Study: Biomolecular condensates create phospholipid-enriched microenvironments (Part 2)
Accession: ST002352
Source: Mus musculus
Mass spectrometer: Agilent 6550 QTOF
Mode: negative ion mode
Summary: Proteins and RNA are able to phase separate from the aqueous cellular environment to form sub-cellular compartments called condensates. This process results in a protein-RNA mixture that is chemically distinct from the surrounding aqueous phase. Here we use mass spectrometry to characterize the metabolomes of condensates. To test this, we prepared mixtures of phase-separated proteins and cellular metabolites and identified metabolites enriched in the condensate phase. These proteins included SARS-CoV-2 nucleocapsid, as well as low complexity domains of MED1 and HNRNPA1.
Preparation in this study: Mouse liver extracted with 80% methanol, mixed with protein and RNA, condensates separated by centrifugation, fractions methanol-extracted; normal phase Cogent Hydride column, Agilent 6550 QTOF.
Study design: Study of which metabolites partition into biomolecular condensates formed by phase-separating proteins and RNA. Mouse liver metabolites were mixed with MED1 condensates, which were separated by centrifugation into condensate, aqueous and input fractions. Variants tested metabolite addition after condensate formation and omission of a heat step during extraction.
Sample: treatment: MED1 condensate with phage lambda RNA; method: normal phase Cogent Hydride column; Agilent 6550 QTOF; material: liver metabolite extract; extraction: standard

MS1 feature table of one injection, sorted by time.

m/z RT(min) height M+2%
485.005 2.07 1.8e4 -
357.006 2.07 1.6e4 -
617.017 2.07 1.5e4 -
270.004 2.07 1.4e4 -
527.010 2.07 1.4e4 -
593.018 2.07 1.4e4 -
619.288 2.07 1.3e4 -
815.028 2.07 1.2e4 -
622.023 2.07 1.1e4 -
831.031 2.07 1.1e4 -
837.031 2.07 1.0e4 -
865.030 2.07 1.0e4 -
708.028 2.07 1.0e4 -
427.000 2.09 1.9e4 -
307.003 2.09 1.7e4 -
567.011 2.09 1.6e4 -
297.000 2.09 1.5e4 -
713.023 2.09 1.4e4 -
411.010 2.09 1.4e4 -
625.019 2.09 1.3e4 -
659.018 2.09 1.2e4 -
659.079 2.09 1.2e4 -
769.025 2.09 1.2e4 -
753.027 2.09 1.2e4 -
813.028 2.09 1.1e4 -
819.029 2.09 1.1e4 -
793.027 2.09 1.1e4 -
135.972 2.10 1.8e4 -
549.014 2.10 1.7e4 -
649.026 2.10 1.5e4 -
569.015 2.10 1.4e4 -
334.014 2.10 1.4e4 -
701.021 2.10 1.3e4 -
370.009 2.10 1.2e4 -
698.021 2.10 1.2e4 -
182.989 2.10 1.1e4 -
627.020 2.12 1.4e4 -
445.007 2.12 1.4e4 -
629.019 2.12 1.4e4 -
665.021 2.12 1.3e4 -
521.013 2.12 1.3e4 -
633.020 2.12 1.3e4 -
765.027 2.12 1.2e4 -
759.027 2.12 1.2e4 -
474.019 2.12 1.2e4 -
747.026 2.12 1.2e4 -
452.013 2.12 1.1e4 -
670.031 2.12 1.1e4 -
562.021 2.12 1.0e4 -
414.014 2.12 1.0e4 -
259.002 2.14 2.7e4 -
184.018 2.14 1.8e4 -
159.031 2.14 1.8e4 -
481.013 2.14 1.7e4 -
431.010 2.14 1.7e4 -
275.001 2.14 1.6e4 -
687.019 2.14 1.6e4 -
573.012 2.14 1.6e4 -
463.012 2.14 1.5e4 -
661.028 2.14 1.5e4 -
465.010 2.14 1.4e4 -
699.023 2.14 1.4e4 -
579.018 2.14 1.4e4 -
643.020 2.14 1.4e4 -
639.021 2.14 1.3e4 -
294.179 2.14 1.3e4 -
209.067 2.14 1.3e4 -
328.168 2.14 1.2e4 -
735.025 2.14 1.2e4 -
552.017 2.14 1.1e4 -
478.015 2.14 1.1e4 -
326.992 2.15 3.6e4 -
660.040 2.15 2.6e4 -
319.004 2.15 2.1e4 -
449.099 2.15 1.8e4 -
192.029 2.15 1.6e4 -
355.004 2.15 1.6e4 -
631.088 2.15 1.6e4 -
337.004 2.15 1.6e4 -
461.012 2.15 1.5e4 -
623.015 2.15 1.4e4 -
575.018 2.15 1.4e4 -
611.018 2.15 1.3e4 -
498.019 2.15 1.2e4 -
656.031 2.15 1.2e4 -
266.025 2.15 1.2e4 -
779.027 2.15 1.1e4 -
396.012 2.15 1.1e4 -
560.019 2.15 1.1e4 -
638.024 2.15 1.0e4 -
180.991 2.17 3.3e4 -
188.000 2.17 1.8e4 -
545.016 2.17 1.4e4 -
696.026 2.17 1.3e4 -
476.015 2.17 1.3e4 -
364.009 2.17 1.2e4 -
445.082 2.17 1.2e4 -
512.018 2.17 1.1e4 -
612.022 2.17 1.1e4 -
276.994 2.19 4.3e4 -
449.011 2.19 1.8e4 -
645.021 2.19 1.5e4 -
501.013 2.19 1.5e4 -
559.011 2.19 1.4e4 -
647.022 2.19 1.3e4 -
256.998 2.19 1.3e4 -
507.015 2.19 1.3e4 -
218.007 2.19 1.3e4 -
777.027 2.19 1.2e4 -
797.029 2.19 1.1e4 -
580.022 2.19 1.1e4 -
582.020 2.19 1.1e4 -
632.087 2.19 1.1e4 -
441.004 2.20 2.4e4 -
204.994 2.20 2.0e4 -
505.012 2.20 1.9e4 -
675.032 2.20 1.8e4 74
513.014 2.20 1.7e4 -
689.015 2.20 1.6e4 -
320.005 2.20 1.5e4 -
397.005 2.20 1.5e4 -
451.011 2.20 1.5e4 -
402.010 2.20 1.3e4 -
196.986 2.20 1.3e4 -
448.017 2.20 1.2e4 -
213.880 2.20 1.2e4 -
488.017 2.20 1.1e4 -
645.086 2.22 2.2e4 -
406.017 2.22 1.5e4 -
537.014 2.22 1.5e4 -
587.016 2.22 1.5e4 -
591.013 2.22 1.4e4 -
262.997 2.22 1.4e4 -
283.040 2.22 1.3e4 -
717.023 2.22 1.2e4 -
637.089 2.22 1.2e4 -
244.989 2.24 4.0e4 -
376.992 2.24 2.7e4 -
215.013 2.24 1.9e4 -
407.011 2.24 1.4e4 -
348.002 2.24 1.4e4 -
623.129 2.24 1.3e4 -
283.083 2.24 1.2e4 -
216.991 2.24 1.2e4 -
466.015 2.24 1.2e4 -
368.008 2.24 1.2e4 -
314.012 2.24 1.2e4 -
482.016 2.24 1.1e4 -
209.028 2.24 1.1e4 -
558.020 2.24 1.1e4 -
317.007 2.25 1.8e4 -
401.009 2.25 1.5e4 -
415.005 2.25 1.4e4 -
207.000 2.25 1.3e4 -
356.013 2.25 1.2e4 -
426.016 2.25 1.1e4 -
574.020 2.25 1.1e4 -
454.015 2.25 1.0e4 -
213.055 2.27 2.1e4 -
212.980 2.27 2.0e4 -
419.008 2.27 1.6e4 -
394.011 2.27 1.5e4 -
471.007 2.27 1.4e4 -
434.014 2.27 1.4e4 -
282.999 2.27 1.2e4 -
674.039 2.29 3.1e4 -
218.989 2.29 2.9e4 -
343.003 2.29 2.8e4 -
306.051 2.29 2.5e4 -
302.030 2.29 2.3e4 -
361.004 2.29 2.2e4 -
459.000 2.29 2.1e4 -
330.004 2.29 1.7e4 -
487.013 2.29 1.7e4 -
453.003 2.29 1.6e4 -
255.088 2.29 1.6e4 -
323.002 2.29 1.6e4 -
606.023 2.29 1.2e4 -
518.019 2.29 1.1e4 -
442.012 2.29 1.1e4 -
173.055 2.29 1.1e4 -
568.020 2.29 1.0e4 -
514.018 2.29 1.0e4 -
464.016 2.29 1.0e4 -
254.988 2.30 3.7e4 -
423.008 2.30 2.0e4 -
287.000 2.30 1.9e4 -
425.011 2.30 1.7e4 -
197.014 2.30 1.5e4 -
332.174 2.30 1.4e4 -
375.005 2.30 1.4e4 -
416.016 2.30 1.3e4 -
370.115 2.30 1.3e4 -
236.100 2.30 1.2e4 -
182.030 2.32 3.4e4 -
361.998 2.32 3.2e4 -
303.028 2.32 3.1e4 -
487.131 2.32 2.3e4 -
325.001 2.32 1.6e4 -
333.003 2.32 1.5e4 -
272.001 2.32 1.4e4 -
235.923 2.32 1.3e4 -
41.997 2.34 4.5e4 -
294.987 2.34 3.3e4 -
401.106 2.34 1.9e4 -
435.083 2.34 1.7e4 -
384.013 2.34 1.5e4 -
220.000 2.34 1.3e4 -
566.019 2.34 1.2e4 -
460.011 2.34 1.0e4 -
184.007 2.35 2.7e4 -
114.031 2.35 2.6e4 -
331.000 2.35 2.0e4 -
331.036 2.35 1.7e4 -
615.019 2.35 1.4e4 -
250.998 2.35 1.4e4 -
348.005 2.35 1.3e4 -
418.016 2.35 1.2e4 -
504.018 2.35 1.1e4 -
428.015 2.35 1.1e4 -
378.014 2.35 1.0e4 -
341.004 2.37 4.1e4 -
192.991 2.37 4.0e4 -
309.000 2.37 3.3e4 -
193.013 2.37 2.3e4 -
333.037 2.37 1.7e4 -
519.014 2.37 1.5e4 -
284.053 2.37 1.5e4 -
334.016 2.37 1.4e4 -
276.024 2.37 1.3e4 -
373.008 2.38 2.3e4 -
255.938 2.38 1.9e4 -
543.138 2.38 1.2e4 -
398.015 2.38 1.1e4 -
703.027 2.38 1.1e4 -
590.150 2.40 3.6e4 -
228.027 2.40 1.9e4 -
363.003 2.40 1.9e4 -
510.068 2.40 1.6e4 -
495.012 2.40 1.6e4 -
101.002 2.40 1.5e4 -
433.009 2.40 1.4e4 -
606.158 2.40 1.2e4 -
154.018 2.42 2.2e4 -
339.008 2.42 1.6e4 -
621.027 2.42 1.4e4 -
272.884 2.42 1.2e4 -
548.024 2.44 2.2e4 -
331.015 2.44 1.7e4 -
264.998 2.44 1.7e4 -
302.009 2.44 1.6e4 -
511.013 2.44 1.5e4 -
138.000 2.44 1.4e4 -
605.156 2.45 4.2e4 -
124.008 2.45 4.1e4 -
607.132 2.45 3.3e4 -
491.042 2.45 1.3e4 -
439.009 2.45 1.3e4 -
473.027 2.47 3.8e4 -
254.993 2.47 2.5e4 -
192.912 2.47 1.6e4 -
658.046 2.47 1.5e4 -
220.004 2.47 1.4e4 -
181.014 2.48 2.2e4 -
236.999 2.48 1.5e4 -
551.015 2.48 1.5e4 -
515.014 2.48 1.5e4 -
659.048 2.48 1.5e4 -
60.017 2.48 1.5e4 -
219.985 2.48 1.4e4 -
299.006 2.48 1.3e4 -
622.133 2.50 2.3e4 -
406.021 2.50 1.8e4 -
265.148 2.50 1.7e4 -
300.015 2.50 1.6e4 -
108.487 2.50 1.5e4 -
390.017 2.50 1.5e4 -
290.013 2.50 1.4e4 -
457.011 2.50 1.3e4 -
196.905 2.52 2.2e4 -
297.002 2.52 1.5e4 -
475.013 2.52 1.4e4 -
472.028 2.52 1.4e4 -
250.953 2.53 4.2e4 -
252.015 2.53 3.0e4 -
146.989 2.53 2.2e4 -
225.002 2.53 1.8e4 -
121.030 2.53 1.5e4 -
290.009 2.53 1.5e4 -
94.981 2.55 2.9e4 -
268.994 2.55 2.1e4 -
258.922 2.55 1.9e4 -
311.169 2.55 1.8e4 -
348.002 2.55 1.4e4 -
469.006 2.57 1.8e4 -
313.006 2.57 1.6e4 -
285.999 2.57 1.5e4 -
323.005 2.57 1.4e4 -
341.065 2.57 1.3e4 -
336.899 2.58 3.6e4 -
325.182 2.58 2.2e4 -
185.019 2.58 2.0e4 -
307.103 2.58 1.9e4 -
96.961 2.58 1.7e4 -
228.161 2.58 1.7e4 -
289.272 2.58 1.7e4 -
119.035 2.58 1.6e4 -
447.014 2.58 1.4e4 -
178.051 2.60 2.0e4 -
118.928 2.60 1.9e4 -
334.018 2.60 1.3e4 -
39.004 2.62 4.1e4 -
215.067 2.62 1.8e4 -
386.018 2.62 1.7e4 -
330.041 2.63 2.7e4 -
202.107 2.63 2.1e4 -
238.984 2.63 2.0e4 -
379.252 2.63 1.8e4 -
659.056 2.63 1.5e4 -
129.056 2.63 1.4e4 -
503.268 2.65 3.4e4 -
235.923 2.65 3.2e4 -
333.031 2.65 2.8e4 -
331.024 2.65 2.5e4 -
351.221 2.65 1.7e4 -
352.008 2.65 1.5e4 -
272.994 2.67 4.4e4 -
332.174 2.67 2.5e4 -
503.008 2.67 2.0e4 -
241.218 2.67 1.9e4 -
159.066 2.67 1.8e4 -
352.858 2.67 1.8e4 -
272.001 2.67 1.8e4 -
236.922 2.67 1.5e4 -
129.092 2.67 1.5e4 -
407.280 2.67 1.5e4 -
384.012 2.67 1.4e4 -
434.018 2.67 1.3e4 -
151.061 2.68 4.0e4 -
219.488 2.68 3.7e4 -
131.035 2.68 2.5e4 -
88.004 2.68 2.3e4 -
171.139 2.68 2.2e4 -
227.202 2.68 2.1e4 -
157.123 2.68 2.1e4 -
269.249 2.68 1.9e4 -
185.155 2.68 1.7e4 -
213.186 2.68 1.7e4 -
297.280 2.68 1.6e4 -
158.106 2.70 2.6e4 -
123.545 2.70 1.9e4 -
132.996 2.70 1.9e4 -
143.082 2.70 1.8e4 -
307.099 2.70 1.8e4 -
199.171 2.70 1.8e4 -
143.108 2.70 1.7e4 -
219.996 2.70 1.5e4 -
405.267 2.70 1.5e4 -
325.311 2.70 1.4e4 -
127.016 2.72 3.5e4 -
463.188 2.72 2.6e4 -
241.005 2.73 1.6e4 -
182.997 2.75 2.0e4 -
165.040 2.77 3.1e4 -
481.131 2.77 2.0e4 -
356.999 2.77 1.4e4 -
234.995 2.78 2.8e4 -
352.054 2.78 2.8e4 -
167.021 2.78 1.4e4 -
71.014 2.80 3.2e4 -
470.028 2.80 2.5e4 -
238.019 2.80 2.3e4 -
367.049 2.80 1.4e4 -
126.905 2.81 1.9e4 -
141.981 2.81 1.9e4 -
140.985 2.81 1.8e4 -
330.993 2.81 1.4e4 -
113.025 2.83 2.2e4 -
375.006 2.83 1.4e4 -
176.999 2.85 2.9e4 -
541.007 2.87 1.5e4 -
290.010 2.87 1.4e4 -
236.002 2.87 1.4e4 -
189.058 2.88 4.3e4 -
437.014 2.88 2.0e4 -
505.069 2.88 1.3e4 -
555.014 2.88 1.3e4 -
358.038 2.90 1.9e4 -
371.001 2.90 1.5e4 -
453.004 2.90 1.4e4 -
238.093 2.92 2.4e4 -
127.002 2.92 2.3e4 -
660.040 2.92 1.6e4 -
645.086 2.92 1.6e4 -
475.101 2.92 1.3e4 -
381.005 2.92 1.3e4 -
573.013 2.92 1.3e4 -
310.078 2.93 1.4e4 -
537.014 2.93 1.3e4 -
563.018 2.93 1.3e4 -
